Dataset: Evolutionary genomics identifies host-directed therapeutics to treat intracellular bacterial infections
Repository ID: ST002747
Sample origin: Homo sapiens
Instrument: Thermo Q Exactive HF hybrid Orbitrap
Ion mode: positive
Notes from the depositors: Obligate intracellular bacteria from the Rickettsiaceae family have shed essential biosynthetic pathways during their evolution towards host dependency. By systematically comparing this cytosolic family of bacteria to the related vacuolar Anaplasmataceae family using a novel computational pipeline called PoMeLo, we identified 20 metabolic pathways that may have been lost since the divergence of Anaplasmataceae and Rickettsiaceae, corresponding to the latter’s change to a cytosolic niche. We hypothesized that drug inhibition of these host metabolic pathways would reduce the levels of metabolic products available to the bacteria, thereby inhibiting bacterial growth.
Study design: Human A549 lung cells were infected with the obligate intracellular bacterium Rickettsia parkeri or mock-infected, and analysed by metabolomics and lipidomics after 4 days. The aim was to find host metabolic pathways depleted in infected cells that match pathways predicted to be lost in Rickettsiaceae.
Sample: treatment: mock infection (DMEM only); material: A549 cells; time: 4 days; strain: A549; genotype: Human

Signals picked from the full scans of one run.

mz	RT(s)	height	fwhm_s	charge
71.9721	62	4.4e5	4	-
141.9906	62	3.9e5	2	-
224.9880	62	3.4e5	5	-
115.9793	62	3.1e5	4	-
145.9791	63	2.7e6	4	-
332.9105	63	2.5e6	17	-
327.9180	63	2.5e6	5	-
303.9041	63	2.0e6	4	-
233.9147	63	1.8e6	2	-
357.8232	63	1.7e6	3	-
409.8199	63	1.6e6	5	1
149.0596	63	1.6e6	2	-
582.6578	63	1.3e6	2	-
462.7270	63	1.2e6	2	-
341.9236	63	1.2e6	20	-
503.7532	63	1.0e6	3	-
377.8291	63	9.3e5	4	-
316.7970	63	8.6e5	2	-
623.6843	63	7.6e5	3	-
497.7189	63	7.5e5	2	-
324.2379	63	7.4e5	2	-
400.8217	63	7.3e5	3	-
404.8273	63	7.0e5	3	-
184.1695	63	6.7e5	2	-
437.8139	63	6.4e5	3	-
197.0009	63	5.4e5	7	-
131.1067	63	5.3e5	3	-
82.2274	63	4.7e5	4	-
642.6420	63	4.5e5	3	-
625.6844	63	4.3e5	5	-
146.9475	63	4.3e5	3	-
314.1466	63	4.1e5	3	-
118.9428	63	3.9e5	3	-
88.0506	63	3.7e5	4	-
141.9885	63	2.7e5	7	-
174.9532	63	2.6e6	4	-
224.1855	63	2.5e6	2	-
320.8844	63	1.7e6	5	-
131.9298	63	1.6e6	4	-
211.0965	63	1.6e6	2	-
395.7953	63	1.3e6	3	-
354.7689	63	1.1e6	3	-
277.8601	63	9.9e5	4	-
64.0159	63	8.5e5	6	-
295.8704	63	8.2e5	3	-
495.7201	63	6.4e5	3	-
204.1019	63	6.3e5	2	-
133.9269	63	5.7e5	3	-
397.7943	63	5.5e5	5	-
316.8912	63	5.5e5	4	-
174.9569	63	5.1e5	3	-
170.9609	63	5.1e5	5	-
274.1646	63	5.1e5	2	-
356.7670	63	3.4e5	4	-
161.0743	63	1.7e6	2	-
180.1595	63	9.7e5	3	-
355.8760	63	8.7e5	5	-
107.0703	63	5.7e5	2	-
553.7545	63	4.8e5	5	-
141.9658	63	4.7e5	6	-
234.1336	63	4.5e5	2	-
288.1804	63	4.1e5	2	-
158.1539	63	3.4e5	9	-
228.1958	64	2.9e6	2	1
266.1961	64	2.7e6	2	-
433.8189	64	2.1e6	11	1
400.8450	64	1.5e6	4	-
177.0691	64	1.2e6	2	-
187.9848	64	8.4e5	18	-
231.1590	64	8.3e5	2	-
322.8829	64	7.0e5	3	-
538.7229	64	5.7e5	4	-
115.0754	64	5.2e5	4	-
127.9676	64	5.0e5	19	-
88.0216	64	3.2e5	3	-
204.1133	64	3.2e5	2	-
82.2288	64	3.1e5	6	-
423.7901	64	3.0e5	15	-
204.9913	64	2.7e5	11	-
555.7526	64	2.7e5	6	-
205.1007	64	2.4e5	2	-
112.1120	64	2.9e6	3	-
241.1044	64	1.5e6	2	-
264.1804	64	1.4e6	2	-
279.0931	64	9.2e5	2	-
143.9808	64	6.9e5	18	-
651.6799	64	4.4e5	4	-
255.1590	64	4.3e5	2	-
431.8236	64	3.5e5	11	-
432.8215	64	3.3e5	11	-
514.7251	64	2.6e5	3	-
176.9526	64	2.6e5	3	-
171.1491	65	1.6e6	3	-
149.1172	65	2.9e6	2	-
102.0914	65	2.3e6	2	-
185.9889	65	2.1e6	18	-
73.0648	65	8.9e5	4	-
93.0738	65	6.6e5	89	-
166.1437	65	5.1e5	2	-
243.1590	65	3.0e5	3	-
188.9785	65	2.3e6	17	-
384.2955	65	2.1e6	2	-
145.1335	65	1.9e6	2	-
183.1016	65	1.7e6	2	-
202.1801	65	1.0e6	2	-
125.9723	65	1.0e6	18	-
111.5219	65	1.0e6	6	-
218.1387	65	9.3e5	2	-
187.9807	65	6.0e5	7	-
183.0298	65	5.3e5	15	-
201.1122	65	3.9e5	2	-
224.2007	65	3.7e5	5	-
112.5196	65	3.5e5	8	-
266.1598	65	3.4e5	4	-
251.1274	65	2.5e5	4	-
180.9942	65	2.4e5	8	-
208.1542	66	7.4e5	3	-
139.9983	66	6.4e5	5	-
246.1699	66	5.4e5	4	-
390.1363	66	5.1e5	2	-
214.1800	66	4.6e5	2	-
77.0389	66	3.4e5	3	-
86.0601	66	2.6e5	3	-
369.3515	66	1.7e6	2	1
178.0355	66	9.9e5	2	-
113.0167	66	5.4e5	19	-
173.1647	66	4.8e5	2	-
337.1223	66	3.2e5	4	-
245.1381	66	3.0e5	2	-
262.1648	67	7.7e5	3	-
211.1328	67	7.0e5	17	-
220.1329	67	5.7e5	2	-
205.0641	67	5.6e5	2	-
229.1435	67	4.9e5	3	-
290.1961	67	2.8e5	4	-
217.1071	67	2.4e5	6	-
83.0604	67	1.2e6	6	-
280.1389	67	9.8e5	2	-
268.0629	67	8.4e5	2	-
238.1284	67	8.4e5	3	-
227.1276	67	4.6e5	5	-
194.0965	67	2.7e5	2	-
132.5313	67	2.5e5	3	-
273.1671	67	1.3e6	2	-
156.1384	67	7.2e5	2	-
62.7953	67	7.1e5	2	-
109.0761	67	4.9e5	2	-
62.7963	67	4.5e5	2	-
174.1489	68	2.8e6	3	1
191.0848	68	2.1e6	2	-
296.2431	68	1.4e6	3	-
200.1644	68	8.1e5	4	-
146.0269	68	8.1e5	2	-
324.1651	68	7.1e5	2	-
282.1546	68	6.4e5	3	-
413.9933	68	6.2e5	4	-
258.1698	68	5.6e5	2	-
144.1018	68	5.4e5	2	-
252.1808	68	4.8e5	2	-
241.1432	68	4.4e5	4	-
235.1538	68	3.5e5	3	-
175.1329	68	3.3e5	2	-
276.1442	68	2.7e5	2	-
651.6783	68	2.4e5	4	-
224.1492	68	2.4e5	5	-
183.9849	68	1.1e6	24	-
278.1597	68	7.1e5	3	-
214.1015	68	6.0e5	4	-
324.2016	68	3.9e5	5	-
89.0597	69	1.3e6	3	-
73.0648	69	1.3e6	2	-
237.1332	69	1.2e6	2	-
196.1179	69	1.1e6	2	-
252.1441	69	7.1e5	2	-
235.0262	69	5.4e5	2	-
87.0441	69	5.1e5	3	-
306.1910	69	4.8e5	5	-
151.0965	69	4.7e5	6	-
130.0863	69	4.2e5	6	-
210.1337	69	3.7e5	2	-
227.1641	69	3.1e5	4	-
77.0389	69	3.7e5	6	-
90.0084	69	3.7e5	3	-
408.7873	69	3.5e5	17	-
197.0481	69	2.7e5	8	-
172.1332	69	2.1e6	3	-
254.1597	69	2.0e6	2	-
117.0910	69	1.6e6	3	-
133.0860	69	4.5e5	2	-
199.1692	69	4.4e5	4	-
254.0473	69	4.2e5	3	-
364.2327	69	3.6e5	3	-
146.9880	69	3.4e5	4	-
229.0641	69	3.3e5	2	-
166.9986	69	3.1e5	4	-
399.9775	69	3.0e5	3	-
474.8459	69	2.9e5	9	-
223.1176	70	1.5e6	2	-
228.0075	70	1.5e6	16	-
290.1597	70	1.4e6	3	-
218.1387	70	1.1e6	3	-
186.1489	70	1.0e6	2	-
195.1228	70	7.7e5	4	-
318.1911	70	7.4e5	2	-
144.9754	70	6.9e5	4	-
202.9961	70	6.1e5	9	-
336.2017	70	5.5e5	3	-
183.0097	70	4.7e5	5	-
109.1012	70	4.1e5	4	-
222.0164	70	4.0e5	8	-
201.1122	70	3.9e5	3	-
155.1067	70	3.8e5	6	-
141.0910	70	3.8e5	4	-
198.1767	70	3.4e5	9	-
333.9130	70	2.9e5	10	-
292.1752	70	2.4e5	2	-
370.2587	70	2.4e5	2	-
336.9080	70	2.4e5	3	-
129.9586	70	1.4e6	18	-
182.9762	70	1.3e6	6	-
181.0145	70	1.2e6	12	-
145.0971	70	1.2e6	2	-
449.8139	70	9.1e5	11	-
180.0219	70	6.8e5	6	-
298.1859	70	6.1e5	2	-
98.9615	70	5.4e5	16	-
238.1649	70	3.2e5	7	-
197.1172	70	2.6e5	5	-
230.0845	70	2.5e5	17	-
169.9773	71	2.2e6	12	-
284.1703	71	2.2e6	2	1
223.1539	71	1.5e6	2	-
240.1805	71	1.3e6	2	-
182.9927	71	1.2e6	13	-
200.1279	71	1.1e6	2	-
182.0221	71	8.5e5	12	-
312.2379	71	8.3e5	2	-
295.2114	71	6.8e5	2	-
182.9974	71	5.5e5	15	-
354.9319	71	4.6e5	13	-
376.1898	71	4.1e5	2	-
183.0321	71	3.7e5	4	-
182.9416	71	3.1e5	3	-
201.9910	71	2.9e5	16	-
268.1754	71	2.7e5	3	-
112.0179	71	2.7e6	2	-
182.9947	71	1.2e6	20	-
137.0000	71	1.2e6	7	-
261.0725	71	7.5e5	2	-
234.0971	71	5.7e5	19	-
304.1752	71	4.5e5	2	-
281.0581	71	4.3e5	2	-
131.5335	71	3.9e5	12	-
437.8143	71	3.4e5	6	-
385.9617	71	3.2e5	3	-
173.9599	71	2.7e5	18	-
332.2065	71	2.7e5	4	-
331.9171	71	4.4e5	8	-
182.9688	71	3.6e5	3	-
184.0177	71	3.5e5	8	-
207.9962	71	3.4e5	2	-
304.2117	71	2.3e5	8	-
128.1070	72	1.4e6	2	-
90.0083	72	2.8e5	2	-
328.1963	72	9.3e5	2	-
215.1253	72	8.8e5	2	-
144.1383	72	7.0e5	2	-
284.2067	72	6.7e5	2	-
144.9766	72	5.0e5	4	-
175.1328	72	3.9e5	2	-
96.9613	72	3.8e5	11	-
527.4024	72	3.0e5	2	-
293.8830	72	2.8e5	9	-
259.0164	73	2.2e6	2	-
404.9464	73	9.5e5	2	-
363.9200	73	5.9e5	2	-
261.0167	73	4.7e5	2	-
77.0390	73	2.9e5	4	-
210.1336	73	6.4e5	3	-
107.0703	73	4.5e5	2	-
216.1957	73	4.1e5	2	-
214.1011	73	4.0e5	5	-
226.0838	73	2.9e6	2	-
165.1121	73	1.8e6	2	-
182.1387	73	8.4e5	2	-
267.0427	73	5.7e5	2	-
217.1798	73	4.4e5	3	-
276.1806	73	2.7e5	2	-
110.0245	73	2.6e5	6	-
117.1023	73	2.3e5	3	-
254.1597	74	1.4e6	2	-
372.2227	74	4.6e5	2	-
549.4153	74	4.5e5	2	-
144.0656	74	4.0e5	3	-
103.0754	74	3.5e5	3	-
196.1802	74	3.1e5	6	-
231.1054	74	3.1e5	2	-
249.1695	74	2.9e5	2	-
112.5194	74	2.4e5	3	-
186.1124	74	2.2e6	2	1
254.1962	74	5.7e5	2	-
160.1333	74	3.6e5	2	-
136.0216	74	3.4e5	19	-
270.0786	74	3.2e5	2	-
416.0087	74	3.2e5	2	-
342.9247	74	3.0e5	14	-
280.1753	74	2.5e5	4	-
352.2330	74	2.5e5	4	-
125.0710	75	2.4e6	2	-
88.0757	75	1.7e6	4	-
371.9463	75	7.2e5	2	-
75.0998	75	6.9e5	13	-
90.0085	75	3.9e5	6	-
192.1382	75	3.6e5	21	-
362.1744	75	2.9e5	2	-
252.1441	75	2.6e5	2	-
112.9668	75	2.5e5	2	-
387.2673	75	6.3e5	2	-
158.1176	75	4.8e5	3	-
272.2219	75	4.8e5	2	-
207.1227	75	3.2e5	2	-
182.9776	75	1.2e6	6	-
281.1957	75	8.2e5	3	-
298.2223	75	7.1e5	4	-
137.9877	75	4.5e5	21	-
298.1859	75	4.5e5	2	-
95.0855	75	4.2e5	12	-
130.5333	75	3.4e5	6	-
224.1492	75	2.9e5	2	-
462.7270	75	2.6e5	8	-
268.1754	76	2.4e6	2	-
170.9850	76	7.9e5	6	-
183.0096	76	5.1e5	4	-
171.9930	76	4.8e5	4	-
98.0964	76	2.8e5	14	-
178.9906	76	2.5e5	8	-
104.0706	76	2.0e6	2	-
182.9759	76	1.2e6	12	-
111.0917	76	1.0e6	14	-
264.8918	76	9.3e5	2	-
282.1911	76	3.8e5	3	-
176.9527	76	3.2e5	10	-
476.8465	76	2.7e5	10	-
185.0921	76	2.7e5	3	-
184.9759	76	2.5e5	2	-
166.9987	76	2.3e5	6	-
262.1761	77	1.3e6	2	-
253.1645	77	9.6e5	2	-
410.8220	77	5.5e5	2	-
182.1652	77	4.8e5	7	-
179.1100	77	4.3e5	2	-
258.2063	77	3.7e5	2	-
224.9884	77	3.1e5	11	-
235.1538	77	3.0e5	3	-
212.0003	77	2.1e6	2	-
253.0268	77	2.0e6	2	-
213.9828	77	1.9e6	14	-
357.9304	77	1.8e6	2	-
215.9793	77	6.0e5	6	-
112.5197	77	4.7e5	2	-
615.4542	77	4.3e5	1	-
168.0107	77	4.3e5	2	-
449.1554	77	4.1e5	2	-
220.1542	77	3.6e5	2	-
216.1594	77	3.5e5	2	-
182.9696	77	3.2e5	8	-
183.0024	77	2.9e5	9	-
210.1965	77	4.0e5	12	-
469.2959	77	3.8e5	2	2
408.2928	77	3.6e5	2	-
167.1542	77	3.1e5	10	-
77.0389	77	2.6e5	3	-
153.0109	77	2.5e5	8	-
116.0706	78	1.7e6	4	-
355.8762	78	8.8e5	4	-
268.2117	78	7.5e5	3	-
116.1070	78	7.1e5	13	-
289.1579	78	6.7e5	2	-
235.0262	78	4.7e5	2	-
256.0628	78	4.5e5	2	-
473.8116	78	4.1e5	3	-
176.0916	78	4.1e5	2	-
259.1475	78	4.0e5	13	-
501.8061	78	2.8e5	3	-
274.2740	78	2.6e5	3	-
320.2068	78	2.4e5	3	-
113.1073	78	2.3e6	9	-
80.0495	78	2.0e6	18	1
394.9075	78	8.9e5	3	-
316.1866	78	7.1e5	2	-
240.1805	78	6.4e5	3	-
314.2171	78	6.3e5	2	-
395.9061	78	4.4e5	2	-
423.8635	78	3.6e5	2	-
491.3084	78	3.2e5	3	2
277.9332	78	2.7e5	2	-
475.8114	78	2.4e5	3	-
200.9722	78	2.3e5	7	-
293.9993	79	2.2e6	3	-
179.1279	79	1.0e6	3	-
